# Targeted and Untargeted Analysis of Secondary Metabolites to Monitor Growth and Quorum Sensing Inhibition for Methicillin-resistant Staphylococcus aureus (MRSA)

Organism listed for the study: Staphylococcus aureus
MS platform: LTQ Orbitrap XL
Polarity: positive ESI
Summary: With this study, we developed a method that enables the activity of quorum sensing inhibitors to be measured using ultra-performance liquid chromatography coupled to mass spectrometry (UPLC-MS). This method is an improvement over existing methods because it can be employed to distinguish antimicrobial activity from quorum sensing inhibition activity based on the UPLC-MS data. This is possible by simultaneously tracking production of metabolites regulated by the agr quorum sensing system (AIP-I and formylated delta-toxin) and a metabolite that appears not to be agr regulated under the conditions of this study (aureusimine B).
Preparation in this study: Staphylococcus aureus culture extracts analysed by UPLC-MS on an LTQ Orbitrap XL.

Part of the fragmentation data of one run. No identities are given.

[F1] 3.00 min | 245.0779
228.1586 104
226.9846 516
226.0196 195
217.1296 999
213.0860 305
212.1219 73
199.9918 105
199.0938 151
184.9608 112
182.9372 70
181.1298 236
171.0318 368
119.9931 804
112.9224 71

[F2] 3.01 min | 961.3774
943.2263 639
933.2953 135
925.2281 445
848.0737 134
830.3499 201
798.2176 304
794.1985 92
762.4227 94
755.1415 185
721.4453 97
720.8071 119
711.2430 999
693.2427 496
610.2526 203

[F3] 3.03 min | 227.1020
212.0226 329
210.9804 812
201.1046 343
199.9990 46
198.8449 53
197.1007 203
187.1840 39
182.9639 999
180.9237 206
155.0157 208
150.8757 40
115.9557 40
97.9755 54
69.9364 102

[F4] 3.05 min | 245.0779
228.1236 206
227.0668 609
225.9902 240
217.0562 979
215.1004 93
213.0658 408
212.0758 111
199.0490 263
191.9937 86
185.0357 177
182.7905 89
181.0147 190
171.0165 395
120.0108 999

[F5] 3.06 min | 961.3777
943.3073 817
925.2259 965
812.3038 280
798.1328 259
794.3376 150
762.4902 163
755.1995 223
721.0162 256
711.1577 999
693.2401 613
683.2109 210
610.1917 179
592.2923 334
562.1392 157

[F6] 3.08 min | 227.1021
212.0295 343
210.9552 934
201.0532 321
200.0621 48
199.0278 61
197.0661 249
193.0104 65
183.0630 999
181.0320 256
169.0034 48
154.9298 252
151.0529 66
118.0285 87
69.9592 108

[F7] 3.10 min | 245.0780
228.1205 129
227.0452 663
226.1890 193
217.1289 999
216.1479 124
215.0003 52
213.1009 324
212.1732 81
199.0124 251
197.0493 68
185.0721 102
181.0116 195
171.0323 334
119.9654 893

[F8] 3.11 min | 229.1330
212.0765 319
210.9372 999
201.0138 427
200.0498 94
198.9970 68
197.0534 200
182.9600 991
181.1114 261
169.0318 84
154.9802 180
154.0593 65
117.9760 67
98.0662 63
69.9674 94

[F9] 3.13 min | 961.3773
943.1033 659
933.3731 165
925.2111 834
848.3433 169
830.4656 213
811.8365 201
798.3903 390
794.2868 361
762.2812 157
711.1983 999
693.2662 319
631.2275 215
592.1529 297
564.1367 177

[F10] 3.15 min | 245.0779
228.2082 139
227.0582 452
217.1396 999
214.9720 123
213.0252 284
212.1778 97
200.1653 102
199.0350 200
198.0045 113
185.0389 191
182.9422 78
181.0116 210
170.9322 389
119.9674 950

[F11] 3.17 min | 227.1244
212.0947 225
210.9822 999
201.0722 265
200.1847 48
199.0427 77
196.9315 270
185.0421 71
184.0186 58
183.0444 989
180.9342 207
154.9734 234
154.1720 45
117.9194 91
69.9340 106

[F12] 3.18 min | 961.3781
943.0555 751
925.1942 858
830.2849 188
812.2366 234
798.2980 327
767.1223 175
711.1971 999
699.3633 232
693.2527 902
609.9394 171
606.2293 178
592.2130 209
562.1026 204
536.1047 200

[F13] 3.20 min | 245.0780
228.0910 164
227.0985 682
226.0504 286
217.0730 999
212.9913 398
212.0328 106
200.1295 111
199.0017 211
198.2373 83
197.0262 73
183.0728 79
181.0522 234
170.9704 399
119.9667 967

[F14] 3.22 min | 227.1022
212.0949 204
211.1495 934
201.1374 320
200.1614 58
198.9410 91
197.0470 308
182.9688 999
181.0571 275
168.8949 84
167.0678 51
154.9878 195
154.0257 87
118.0770 60
69.9067 100

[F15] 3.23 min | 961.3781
943.0696 489
925.2438 555
916.1364 182
830.2381 160
812.2496 149
798.3096 276
762.2891 127
720.9514 119
711.2637 999
701.0436 175
693.1191 551
665.1169 119
649.1874 124
371.3146 111

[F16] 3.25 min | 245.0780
227.9155 139
227.0621 495
217.1216 999
216.1189 70
212.9587 255
212.1799 61
201.0891 51
200.2029 122
199.1402 233
185.0335 80
180.9971 191
146.1005 58
131.0245 71
119.9148 915

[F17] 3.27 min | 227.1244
212.1117 232
210.9396 999
201.1178 222
200.0860 59
198.8895 62
197.0089 288
192.9802 69
182.9680 923
181.0192 221
168.9260 80
155.0185 123
136.8686 50
117.9703 72
69.8773 70

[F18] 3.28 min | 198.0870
180.9955 204
180.0098 650
179.1727 250
170.0725 290
168.9952 999
165.9137 223
165.0532 76
156.0347 88
153.0218 84
151.9906 237
141.0917 198
124.0276 151
109.9809 97
69.9058 145

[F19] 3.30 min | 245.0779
228.0062 155
227.0943 473
226.2332 139
217.0318 868
216.0759 65
213.0811 225
212.0374 82
201.0440 87
200.0733 71
199.0143 234
184.9262 130
180.9603 230
171.1448 261
119.9294 999

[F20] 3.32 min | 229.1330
212.0624 261
210.9666 859
200.9276 218
199.9799 61
197.0176 253
193.1566 42
185.0752 55
183.0457 999
181.0058 278
167.0593 46
154.9945 72
117.8655 54
116.1037 48
97.8688 64

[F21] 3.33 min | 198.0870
181.0500 205
180.0122 519
179.2265 174
169.9724 213
169.0212 999
166.0592 170
164.9904 77
156.0031 53
153.0424 94
152.0299 175
140.9713 202
124.0858 100
109.8849 92
71.8812 205

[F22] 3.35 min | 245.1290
228.1158 109
227.0555 471
226.1080 295
216.9437 999
215.0893 119
212.9693 356
201.0073 91
200.1140 88
199.1085 269
184.9751 151
182.9532 89
181.0090 202
171.0546 438
119.9524 979

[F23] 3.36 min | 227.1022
212.0179 305
210.8864 946
201.1214 178
199.9762 56
199.1001 58
197.0434 262
183.1019 999
181.0943 213
169.1194 62
154.9820 72
117.9212 96
115.9921 58
98.0028 43
69.9580 91

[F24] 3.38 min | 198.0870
181.0350 238
179.9624 582
178.9868 156
170.0767 240
169.0097 999
165.9979 157
165.1314 108
155.9790 73
152.9471 77
152.0442 233
141.0623 196
137.0209 48
124.0273 108
109.9388 109

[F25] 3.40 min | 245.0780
227.9526 137
227.0011 649
226.0342 245
217.0473 999
216.0000 95
213.0259 396
201.1659 87
199.9915 148
199.0968 190
185.0728 168
181.0256 308
171.0317 326
119.9379 972
112.9327 88

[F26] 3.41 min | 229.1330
212.0345 305
210.9235 999
201.0360 247
199.9903 45
199.0452 81
196.9471 258
183.9811 70
182.9585 998
181.0392 176
168.9759 61
154.9721 134
150.9516 66
97.8735 52
69.9276 87

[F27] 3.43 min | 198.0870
181.0060 242
180.0132 677
179.0060 138
170.1297 177
169.0613 999
166.0023 196
165.0434 101
156.0573 104
153.0654 84
152.0333 227
141.0764 174
123.9016 105
71.9154 194
69.9690 110

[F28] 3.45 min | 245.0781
228.1172 136
227.0077 706
226.0383 147
217.1101 859
216.2339 123
213.0816 335
212.0791 73
201.0389 96
200.0419 84
199.0065 201
185.0003 136
181.0583 250
170.9426 334
119.9061 999

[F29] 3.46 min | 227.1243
212.1169 303
210.9939 869
201.0182 216
198.9792 54
197.0024 254
185.0740 42
182.9839 999
181.0203 234
168.9952 57
155.0907 202
117.9756 98
116.0049 48
97.8598 69
69.9340 108

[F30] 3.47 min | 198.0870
181.1147 188
179.9715 637
178.9984 150
170.0815 256
169.0228 999
165.9724 189
164.9221 60
154.0224 64
153.0724 68
152.0491 231
140.9994 213
123.9682 89
109.9346 87
69.9508 142

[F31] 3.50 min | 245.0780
228.0971 183
227.0018 632
225.9937 112
217.1519 999
213.0833 267
212.2287 65
203.0592 71
201.0400 61
199.0000 164
184.9085 136
183.0460 50
181.1584 176
171.1253 254
120.0256 834

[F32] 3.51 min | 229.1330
212.0821 310
210.9516 999
200.9945 290
198.8582 69
196.9696 291
193.0291 40
184.0024 49
183.0681 937
180.9964 219
169.0354 53
154.9397 250
150.9209 42
117.9565 101
97.9811 80

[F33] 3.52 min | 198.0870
180.9819 162
180.0100 611
179.1976 207
170.0994 265
169.0636 999
165.9085 254
156.0126 100
153.0787 94
152.0197 235
140.9718 257
124.0114 110
109.9621 103
71.9235 209
69.9018 163

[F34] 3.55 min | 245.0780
245.0805 91
228.0948 189
227.0717 437
226.0604 184
217.1451 999
216.2137 108
213.0884 240
202.9196 75
200.1816 135
199.1133 137
198.1890 82
181.1099 198
171.1007 197
120.0220 906

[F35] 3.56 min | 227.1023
212.0000 210
210.9464 834
201.0937 341
200.0941 64
199.0291 73
197.0339 280
185.0509 56
183.0889 999
181.0229 161
168.9004 46
155.0346 196
117.9592 70
97.9557 40
70.0155 77

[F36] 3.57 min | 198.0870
181.0482 209
180.0184 528
179.2046 203
169.9489 248
168.9954 999
166.0011 153
165.0198 97
153.0404 93
151.9512 180
141.0587 177
124.0784 103
109.9958 100
71.9269 169
69.9756 147

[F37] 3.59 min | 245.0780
228.0824 125
227.0746 624
226.2051 143
217.0547 999
216.1655 105
213.0225 235
211.8056 86
203.0063 102
201.0625 66
198.9989 193
184.9914 88
180.9809 134
171.1094 179
119.9316 757

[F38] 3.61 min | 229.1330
212.1856 241
210.8923 982
200.9951 323
196.9774 200
185.0673 65
183.9845 57
183.0357 999
180.9642 196
158.0751 44
156.2016 44
155.0390 234
117.8939 59
97.9461 52
69.9636 77

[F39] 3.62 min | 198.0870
181.0308 184
180.0388 707
178.9829 208
170.0502 243
169.0598 999
165.8099 195
156.0809 57
152.9999 84
151.9248 211
151.1999 68
140.9871 163
134.0009 45
123.9719 97
109.9277 105

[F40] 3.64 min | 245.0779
228.1679 99
227.0891 446
226.1600 202
217.0308 671
213.0693 285
201.0256 96
200.0483 95
199.0533 120
198.1469 104
185.0098 122
182.9644 81
181.0620 176
171.0084 209
119.9766 999

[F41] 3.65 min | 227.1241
211.9935 359
210.9750 999
201.1315 345
200.1912 76
199.1096 61
196.9976 316
187.0151 45
183.0027 912
180.9632 260
169.0566 78
154.9879 242
118.1001 51
116.0362 56
69.9961 55

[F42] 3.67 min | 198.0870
181.0177 163
180.0099 492
179.1229 148
170.0033 241
168.9978 999
165.9246 144
165.0434 56
156.0766 63
153.0966 55
151.9762 215
141.0843 196
123.8770 114
109.9197 100
71.8909 180

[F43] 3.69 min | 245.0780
228.0902 144
227.0948 585
217.1339 947
216.1042 115
215.0776 95
213.0779 376
212.1065 189
200.1586 152
198.9934 233
191.7832 67
181.1056 268
171.0058 367
124.9877 75
119.9843 999

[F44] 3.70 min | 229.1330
212.0913 196
211.0028 898
201.1832 251
198.9735 64
196.9190 193
187.1320 61
185.0553 51
183.0712 999
180.9948 256
169.0072 62
154.9806 319
154.1554 55
117.9728 63
70.0117 57

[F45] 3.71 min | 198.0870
181.0972 253
179.9833 746
179.0107 182
170.0734 312
168.9657 999
166.0413 175
155.9947 88
153.0112 88
152.0092 214
141.1281 185
124.0991 148
109.9333 107
71.8850 229
69.8964 200

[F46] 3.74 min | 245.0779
227.9317 175
227.0638 928
226.0700 196
217.0539 999
216.1214 163
212.9913 400
211.9397 115
201.1412 100
199.0926 245
184.9829 142
182.9582 89
181.0953 308
170.9043 355
119.9978 849

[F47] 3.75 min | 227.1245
211.9801 250
210.9555 921
201.1296 216
198.9142 56
196.8944 240
187.0910 50
183.9594 36
182.9638 999
180.9960 174
169.0067 54
155.0186 237
117.9660 57
116.0989 50
83.9896 36

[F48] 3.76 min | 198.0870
180.9674 214
179.9613 557
178.9947 164
170.0498 213
169.0141 999
165.9948 202
164.8672 79
152.9890 111
151.9126 234
141.0591 196
124.0491 99
109.9491 113
71.8886 172
69.9342 165

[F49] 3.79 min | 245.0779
228.1059 126
227.1229 481
226.0905 224
217.1174 999
213.0851 351
200.0543 71
199.0439 122
198.0495 97
191.8675 75
182.9183 70
180.9858 195
170.9173 280
120.0145 749
112.8850 74

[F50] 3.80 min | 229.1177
212.1053 348
211.0229 954
201.1083 298
196.9604 281
193.0659 49
186.9667 64
184.0578 48
183.0880 999
181.0044 135
169.0471 74
154.9692 339
154.1625 54
118.0043 51
69.8830 95

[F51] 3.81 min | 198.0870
181.0588 151
179.9702 614
179.0762 213
170.0463 244
168.9758 999
165.9104 143
152.9702 85
152.0067 200
141.9945 99
141.0476 162
124.0061 171
109.9385 118
71.9090 173
69.9589 132

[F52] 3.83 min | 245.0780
228.1303 160
227.0941 539
226.1023 345
217.1538 813
213.0421 268
212.2237 93
201.0705 86
200.0172 100
198.9775 232
197.9515 97
185.1021 129
181.1288 195
171.0012 412
119.8854 999

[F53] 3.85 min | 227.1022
212.0199 266
211.0282 953
201.1237 371
199.0250 107
196.9313 304
193.1010 75
184.9476 61
184.0602 65
183.0586 999
181.0496 198
168.9859 70
155.0148 313
154.1106 60
69.8878 91

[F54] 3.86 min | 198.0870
181.0477 159
180.0201 628
179.0038 164
170.0846 303
168.9894 999
165.9813 150
165.1946 80
156.0371 86
153.0273 76
151.9898 222
141.0098 191
124.0514 94
109.9988 96
69.9865 150

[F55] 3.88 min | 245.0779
227.9212 95
227.0842 461
226.2291 242
217.0708 999
213.1001 281
202.9700 81
201.1000 79
200.1170 82
199.0702 242
184.9223 185
184.0378 78
181.0275 190
171.0313 346
119.8761 816

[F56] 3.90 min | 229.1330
212.1112 332
210.9940 999
201.0859 391
199.1325 105
197.0531 392
193.1572 65
187.0547 68
184.0381 51
183.0204 997
181.0925 214
169.0224 69
155.0123 296
118.0607 85
69.9822 107

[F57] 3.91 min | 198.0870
181.0144 173
180.0066 492
179.1543 211
170.0237 232
168.9971 999
166.0245 165
165.0792 77
155.9773 72
153.0817 57
152.0034 205
141.0357 148
123.9723 88
109.9553 79
71.9961 180

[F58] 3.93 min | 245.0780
227.9581 164
227.0551 541
226.2413 251
217.1431 769
216.0942 96
213.0770 333
212.0770 85
201.0568 95
200.0942 97
198.8990 118
184.9768 127
181.0420 257
171.0046 333
120.0103 999

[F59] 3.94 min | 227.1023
212.0972 259
211.0459 999
210.0579 90
201.0660 310
197.0112 309
185.0149 86
183.1063 871
181.0490 193
169.1628 59
154.9805 262
154.0016 57
117.9559 80
115.9950 51
69.9550 102

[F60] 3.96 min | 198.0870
180.9952 165
179.9819 542
179.0400 152
170.0582 250
169.0142 999
166.0124 168
156.0358 83
153.0280 64
152.0191 162
140.9663 221
123.9664 88
110.0029 92
71.9713 198
69.9292 103
